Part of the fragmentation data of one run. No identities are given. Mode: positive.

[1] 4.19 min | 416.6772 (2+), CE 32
385.6780 1.000
110.0723 0.924
236.0923 0.898
136.0755 0.678
394.6835 0.533
291.1342 0.492
162.0918 0.484
195.0874 0.420
84.0448 0.341
84.0808 0.319
129.1021 0.310
386.1799 0.284
102.0547 0.270
321.1555 0.252
167.0930 0.246
128.0706 0.240
470.2390 0.227
178.0596 0.196
190.0864 0.193
276.1558 0.190
395.1819 0.175
247.1075 0.171
330.1609 0.169
144.0812 0.165
358.6729 0.151
107.0493 0.128
148.0607 0.125
312.1497 0.117

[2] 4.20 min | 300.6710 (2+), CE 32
204.0633 1.000
138.0529 0.267
86.0965 0.195
300.6737 0.171
129.1022 0.095
84.0813 0.074
184.1080 0.070
212.1023 0.068
132.1017 0.057
83.0605 0.048
194.0920 0.041
292.1573 0.037
282.0520 0.036
240.1352 0.034
84.0442 0.031

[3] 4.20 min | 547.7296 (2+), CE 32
547.7290 1.000
110.0714 0.172
129.1021 0.137
474.2027 0.134
84.0808 0.134
84.0446 0.069
474.7069 0.069
101.0712 0.069
791.2997 0.066
311.1369 0.066
539.2255 0.060
434.1853 0.057
155.0822 0.051
538.7181 0.050
462.1609 0.042
276.1544 0.038
819.3067 0.034
655.2713 0.032
508.2234 0.031
136.0762 0.030
492.2157 0.028
483.2043 0.028
241.0822 0.028
167.0916 0.027
183.0763 0.026
345.1699 0.025
102.0551 0.024
435.1989 0.024

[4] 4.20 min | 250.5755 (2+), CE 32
205.5782 1.000
190.1016 0.834
241.6152 0.673
110.0714 0.521
170.0598 0.514
132.0809 0.393
144.0808 0.378
171.0636 0.323
204.0991 0.305
159.0921 0.288
145.0844 0.231
160.0954 0.219
213.0988 0.212
133.0842 0.201
206.0780 0.169
189.6007 0.159
235.1183 0.138
236.1229 0.134
237.1345 0.129
206.9821 0.123
111.0751 0.122
238.1367 0.121
236.9930 0.107
214.0990 0.106
242.1157 0.101
351.1442 0.098
313.1694 0.096
312.1677 0.092

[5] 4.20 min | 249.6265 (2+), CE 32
189.6001 1.000
170.0601 0.765
241.1132 0.751
132.0809 0.720
110.0715 0.672
144.0810 0.669
159.0919 0.584
213.0983 0.365
203.5974 0.362
235.1193 0.322
237.1347 0.208
190.1015 0.197
312.1669 0.190
241.6152 0.176
350.1455 0.174
130.0656 0.146
166.0614 0.146
220.1083 0.121
247.1183 0.097
120.0557 0.097
223.0819 0.091
263.1151 0.083
204.0998 0.082
338.1447 0.081
209.1407 0.073
116.0707 0.072
168.5954 0.071
171.0642 0.065

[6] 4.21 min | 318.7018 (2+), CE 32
318.7021 1.000
84.0808 0.326
287.1862 0.306
110.0715 0.108
296.1937 0.106
264.1834 0.105
309.6969 0.105
278.1808 0.094
352.2462 0.090
256.1837 0.089
130.0867 0.089
273.1902 0.087
287.6865 0.086
156.0768 0.085
265.1906 0.083
295.6977 0.059
334.2370 0.059
481.3246 0.057
286.6963 0.045
264.6810 0.041
310.1974 0.038
255.1795 0.036
296.6975 0.035
247.1807 0.032
256.6862 0.030
222.1485 0.027
507.3149 0.027
277.6888 0.024

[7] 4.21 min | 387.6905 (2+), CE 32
86.0976 1.000
132.1029 0.784
84.0453 0.774
254.1261 0.635
110.0721 0.618
186.1240 0.594
88.0400 0.547
214.1203 0.533
70.0660 0.497
84.0821 0.493
72.0814 0.388
92.9875 0.362
331.1708 0.362
84.1743 0.336

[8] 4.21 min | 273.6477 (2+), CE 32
84.0444 1.000
86.0964 0.709
397.1824 0.512
288.2032 0.252
399.2350 0.216
255.6367 0.192
70.0653 0.189
112.0870 0.183
286.1498 0.175
232.6346 0.152
417.2444 0.133
102.0548 0.127
199.0954 0.120
132.1025 0.119
304.1608 0.104
398.1849 0.096
115.0866 0.093
195.0764 0.087
264.6432 0.079
379.1739 0.077
369.1872 0.071
213.0865 0.069
85.0284 0.065
175.1181 0.058
269.1284 0.049
241.0820 0.049
268.1404 0.048
167.0822 0.046

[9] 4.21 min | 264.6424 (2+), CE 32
84.0444 1.000
86.0964 0.639
397.1829 0.369
70.0652 0.259
399.2355 0.203
288.2034 0.193
112.0869 0.192
286.1511 0.171
199.0950 0.112
115.0867 0.101
132.1017 0.099
369.1851 0.098
232.6344 0.095
255.6371 0.095
417.2417 0.075
195.0761 0.074
379.1700 0.069
213.0870 0.065
175.1187 0.063
304.1620 0.055
167.0820 0.053
102.0548 0.050
398.1872 0.049
268.1387 0.048
241.0827 0.048
129.0664 0.043
85.0482 0.041
269.1260 0.040

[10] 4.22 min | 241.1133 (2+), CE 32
189.6000 1.000
144.0809 0.950
170.0602 0.709
110.0715 0.569
235.1189 0.532
183.9126 0.325
227.0216 0.223
229.0018 0.198
213.0973 0.182
190.1014 0.174
84.0446 0.155
203.5980 0.131
241.1114 0.111
98.0601 0.103
227.9393 0.097
116.0707 0.097
223.0821 0.097
237.1361 0.096
201.9229 0.095
86.0964 0.084
168.5950 0.082
263.1154 0.081
220.1089 0.074
136.0502 0.071
171.0639 0.071
243.0205 0.070
166.0622 0.068
120.0554 0.068

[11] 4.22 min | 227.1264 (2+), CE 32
60.0447 1.000
228.9981 0.991
251.1505 0.848
110.0715 0.835
159.0131 0.510
183.9122 0.390
166.0609 0.373
116.0707 0.373
234.1243 0.357
235.1207 0.321
173.1290 0.299
223.1540 0.235
70.0651 0.232
210.9905 0.188
253.1305 0.170
185.0286 0.150
70.0290 0.130
201.9238 0.119
366.2154 0.117
86.0966 0.117
90.9770 0.112
203.9407 0.112
178.1351 0.110
252.1547 0.108
192.9816 0.098
213.9206 0.086
84.0811 0.085
156.0776 0.074

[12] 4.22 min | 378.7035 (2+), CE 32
369.6983 1.000
313.1560 0.351
370.1983 0.301
378.7035 0.262
84.0446 0.155
166.0975 0.154
313.6570 0.115
70.0654 0.109
86.0964 0.105
249.6606 0.097
351.0636 0.093
102.0549 0.086
193.1197 0.068
340.1723 0.065
304.1530 0.062
322.1595 0.060
314.1836 0.057
112.0873 0.053
288.2044 0.050
305.1768 0.046
84.0812 0.043
248.6355 0.038
175.1198 0.035
110.0714 0.035
202.0866 0.035
451.1987 0.031

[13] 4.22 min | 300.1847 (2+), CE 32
300.1839 1.000
204.0635 0.557
243.6430 0.527
86.0965 0.357
282.0535 0.278
302.0604 0.195
84.0445 0.149
244.1432 0.147
138.0528 0.141
222.6566 0.129
84.0809 0.115
166.1143 0.114
291.6715 0.113
284.0365 0.100
184.1094 0.099
70.0651 0.091
212.1037 0.087
112.0869 0.082
132.1017 0.075
129.1022 0.072
286.0259 0.058
175.1196 0.054
83.0597 0.053
102.0550 0.051
194.0939 0.050
487.2499 0.048
222.1215 0.048
266.0219 0.045

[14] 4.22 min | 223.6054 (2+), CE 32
226.0433 1.000
207.0323 0.957
227.0217 0.456
209.0112 0.285
208.0329 0.189
228.0196 0.071
210.0129 0.059
225.1209 0.044
56.2568 0.041
191.0016 0.038
56.2635 0.037
129.1019 0.036
73.0466 0.035
302.7889 0.034

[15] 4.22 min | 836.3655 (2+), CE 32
1258.5668 1.000
445.2399 0.801
256.1349 0.668
129.1021 0.649
814.3636 0.585
370.1735 0.569
629.7845 0.561
1259.5551 0.533
212.1032 0.503
145.0974 0.500
532.2716 0.341
630.2877 0.336
703.3392 0.333
186.1239 0.320
814.8685 0.317
946.4184 0.280
195.0764 0.270
261.1564 0.264
805.8577 0.263
300.1195 0.254
686.8159 0.241
1372.5980 0.223
157.0975 0.208
806.3653 0.204
189.0885 0.200
167.0819 0.198
414.1587 0.194
204.1345 0.194

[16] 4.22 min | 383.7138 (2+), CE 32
383.7119 1.000
86.0963 0.310
136.0875 0.309
129.1027 0.234
164.0827 0.216
84.0812 0.180
110.0714 0.170
292.1446 0.151
327.1707 0.139
375.1982 0.130
87.0555 0.129
309.6555 0.107
361.2024 0.099
101.0712 0.083
318.6681 0.075
318.1670 0.074
521.2828 0.068
212.0943 0.065
70.0656 0.064
309.1547 0.064
187.1082 0.063
95.0609 0.062
249.0983 0.061
84.0442 0.061
272.8868 0.057
366.1820 0.056

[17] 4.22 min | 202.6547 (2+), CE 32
129.1387 1.000
112.1122 0.613
84.9597 0.240
100.9911 0.197
115.0069 0.163
175.0278 0.147
133.0175 0.126
189.0005 0.118
192.1020 0.106
70.9806 0.078
193.0382 0.056
146.0970 0.056
84.0809 0.054
177.0073 0.047
170.9902 0.044
185.0047 0.042
128.9859 0.042
158.9966 0.037
56.9653 0.033
58.0654 0.032
119.0019 0.032

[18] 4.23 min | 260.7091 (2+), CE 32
260.7092 1.000
251.7041 0.372
112.1122 0.283
84.0808 0.251
409.3069 0.158
252.2060 0.106
242.6974 0.094
183.9121 0.085
391.3021 0.084
58.0655 0.076
223.1738 0.068
214.1435 0.065
227.9379 0.053
165.1340 0.050
195.6588 0.048
213.9216 0.041
392.2861 0.040
129.1018 0.035
174.1384 0.035
130.0861 0.034
98.0960 0.032
410.3082 0.030
136.0758 0.028
70.0649 0.027
86.0953 0.026
69.0698 0.022
85.0843 0.022
207.1418 0.022

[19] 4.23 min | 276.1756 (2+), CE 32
276.1771 1.000
253.1727 0.730
244.1677 0.530
232.1088 0.499
258.0663 0.185
253.6763 0.182
235.1637 0.181
110.0715 0.150
84.0805 0.132
244.6645 0.125
235.6587 0.124
181.1186 0.107
112.1120 0.100
218.8680 0.095
85.0287 0.088
84.0442 0.077
150.4009 0.071
396.2744 0.070
84.9589 0.069
124.9926 0.067
381.2915 0.064
294.2286 0.061
90.7018 0.060
157.2418 0.059

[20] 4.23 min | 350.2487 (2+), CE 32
70.0652 1.000
217.1338 0.880
245.1292 0.433
120.0809 0.333
110.0717 0.257
281.2206 0.186
253.1169 0.179
84.0812 0.167
72.0808 0.154
341.2431 0.113
332.2373 0.111
176.0930 0.105
98.0966 0.079
213.1618 0.073
332.1604 0.071
361.5121 0.068
222.1646 0.065
136.0757 0.064
129.1028 0.063
506.3928 0.055
98.0838 0.053
302.2271 0.050
235.1106 0.048
260.7104 0.048
158.0818 0.043
336.9319 0.042
60.0445 0.042
102.0547 0.042

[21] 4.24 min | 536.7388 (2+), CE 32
112.1121 1.000
129.1386 0.638
409.3055 0.580
84.0808 0.392
463.3525 0.364
98.0964 0.274
207.1385 0.264
519.4300 0.236
110.0715 0.225
536.7336 0.215
392.2767 0.207
301.2149 0.185
319.2264 0.136
127.1232 0.132
84.0444 0.126
172.1807 0.123
126.0552 0.103
103.1228 0.100
184.1802 0.087
171.1176 0.079
147.1169 0.075
189.1282 0.071
352.2478 0.061
125.0958 0.060
391.2934 0.058
648.3013 0.057
261.1888 0.057
129.1031 0.049

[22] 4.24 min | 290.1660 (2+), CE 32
70.0652 1.000
110.0712 0.609
116.0709 0.398
290.1674 0.349
202.1085 0.235
244.1182 0.233
86.0962 0.189
156.0765 0.138
156.1019 0.096
367.2086 0.095
276.0717 0.076
218.8673 0.074
218.6376 0.071
368.1555 0.070
235.1196 0.061
510.2587 0.060
233.1069 0.056
395.2006 0.052
401.4207 0.048
301.3029 0.045
366.1674 0.045
104.5381 0.041
58.1347 0.041

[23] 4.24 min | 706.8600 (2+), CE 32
706.8622 1.000
186.1238 0.187
110.0714 0.105
214.1187 0.072
698.3486 0.056
697.8558 0.043
169.0974 0.040
129.1024 0.040
141.1023 0.036
1199.6019 0.035
321.1766 0.033
955.4803 0.031
234.1445 0.030
147.1123 0.028
127.0869 0.028
1100.5334 0.022
130.0863 0.021
313.1871 0.020
600.3071 0.019
1092.5413 0.017
642.8091 0.017
458.2362 0.017
229.1170 0.015
201.1237 0.014
225.0999 0.013
971.4894 0.013
698.8465 0.012
590.2923 0.011

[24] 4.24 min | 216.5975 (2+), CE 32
202.9637 1.000
120.0809 0.842
203.0163 0.751
162.0794 0.664
186.9687 0.648
176.0802 0.475
110.0709 0.424
170.1160 0.403
185.0064 0.301
233.1029 0.274
91.0538 0.270
174.9320 0.258
99.0800 0.227
84.0439 0.188
170.9133 0.182
160.9178 0.172
185.9039 0.138
144.9971 0.137
204.0754 0.134
189.0057 0.131
203.9123 0.129
105.0696 0.128
148.0750 0.124
116.0698 0.118
188.9202 0.117
84.9597 0.114
70.0651 0.114
185.0820 0.110

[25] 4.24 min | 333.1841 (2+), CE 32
86.0964 1.000
129.1022 0.508
110.0716 0.199
84.0811 0.177
120.0813 0.148
136.0765 0.136
70.0651 0.132
552.2734 0.115
275.1717 0.096
292.1667 0.086
147.0768 0.079
250.1188 0.079
84.0447 0.078
231.1152 0.077
438.2340 0.076
228.1359 0.071
183.1147 0.070
535.2571 0.050
211.1064 0.049
389.1859 0.049
130.0505 0.048
310.7098 0.044
233.0918 0.042
327.1403 0.035
315.2003 0.034
87.1006 0.034
232.6244 0.033
101.0719 0.033

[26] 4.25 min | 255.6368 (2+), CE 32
84.0441 1.000
110.0717 0.939
234.0760 0.744
251.1501 0.711
116.0699 0.563
196.9201 0.537
60.0444 0.462
86.0963 0.437
70.0651 0.421
99.0559 0.333
117.0652 0.320
225.0428 0.307
241.0399 0.300
223.0634 0.293
63.7761 0.286
234.1224 0.273
237.0786 0.253
227.1268 0.251
199.1442 0.242
241.9554 0.241
399.2397 0.229
214.9267 0.222
183.9132 0.218
50.6605 0.206
160.8964 0.197
63.7829 0.196
349.7411 0.186
302.8005 0.175

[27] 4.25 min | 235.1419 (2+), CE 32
156.0769 1.000
72.0808 0.869
110.0714 0.326
187.1443 0.149
370.2093 0.095
55.0547 0.087
86.0970 0.060
157.0809 0.055
203.0234 0.055
269.1594 0.047
220.9818 0.031
84.9594 0.030

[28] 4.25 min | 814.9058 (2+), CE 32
814.9037 1.000
826.6207 0.109
173.2050 0.091

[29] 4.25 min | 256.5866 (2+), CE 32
234.0761 1.000
242.9295 0.640
196.9204 0.288
130.0652 0.265
256.5860 0.231
224.9182 0.214
84.0443 0.196
183.9117 0.182
110.0713 0.180
234.5776 0.178
248.0740 0.121
214.9311 0.116
216.9131 0.111
200.9171 0.106
243.0199 0.104
225.0734 0.097
162.8978 0.096
302.8040 0.096
260.9394 0.093
168.9276 0.085
140.0677 0.080
241.9563 0.075
84.9591 0.074
239.0701 0.066
354.0975 0.065
182.9075 0.064
243.0808 0.061
223.9437 0.060

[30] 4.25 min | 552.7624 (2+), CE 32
129.1025 1.000
110.0716 0.987
84.0446 0.698
130.0500 0.652
147.0766 0.620
84.0812 0.556
101.0707 0.453
102.0553 0.247
548.0125 0.236
355.1611 0.228
541.2663 0.226
203.1034 0.210
576.2929 0.196
234.1095 0.190
86.0967 0.176
541.5134 0.164
691.3231 0.161
687.3511 0.150
215.1440 0.146
129.1395 0.145
129.0676 0.138
239.1520 0.137
157.0979 0.133
231.0990 0.130
199.0745 0.128
548.5218 0.127
112.1128 0.124
542.0148 0.124

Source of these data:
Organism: Homo sapiens
Acquired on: Thermo Q Exactive HF-X Orbitrap
Clinical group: normal semen quality
Material: seminal plasma
Birth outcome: Live birth
Sample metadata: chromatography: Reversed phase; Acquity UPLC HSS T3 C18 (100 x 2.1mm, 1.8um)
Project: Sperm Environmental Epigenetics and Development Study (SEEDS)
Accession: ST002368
